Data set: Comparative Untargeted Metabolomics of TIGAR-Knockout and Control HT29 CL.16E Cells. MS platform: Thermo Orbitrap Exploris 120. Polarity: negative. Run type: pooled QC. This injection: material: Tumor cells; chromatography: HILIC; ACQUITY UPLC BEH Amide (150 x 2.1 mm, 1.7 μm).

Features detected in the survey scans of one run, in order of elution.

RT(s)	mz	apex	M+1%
129	126.905	1.2e5	-
129	98.967	5.1e5	-
129	105.960	1.1e5	-
129	109.942	8.9e5	-
129	72.993	2.5e5	-
129	118.016	1.6e5	-
130	96.960	2.1e5	-
130	80.965	1.6e5	-
130	110.899	4.0e5	-
130	111.937	3.5e5	-
130	111.020	2.9e5	-
130	76.970	1.2e5	-
130	118.005	8.2e4	-
130	94.981	5.1e5	-
130	72.943	2.1e5	-
130	92.025	1.3e5	7
130	135.939	1.2e5	-
130	147.012	1.2e5	12
130	98.949	1.2e5	-
130	119.947	9.6e4	-
131	112.016	3.1e5	-
131	116.934	3.0e5	-
131	115.040	1.6e5	-
132	111.937	3.5e5	-
132	80.965	1.5e5	-
132	99.009	4.8e5	-
132	130.059	2.5e5	-
132	111.031	1.5e5	-
132	118.016	1.5e5	-
132	83.025	1.1e5	-
132	96.960	3.9e5	-
132	72.993	2.5e5	-
132	80.002	2.3e5	-
133	114.936	7.8e5	-
133	112.999	1.5e5	6
133	126.905	1.1e5	-
133	98.949	1.1e5	-
133	136.026	1.9e5	-
133	73.041	1.4e5	-
133	116.934	3.8e5	5
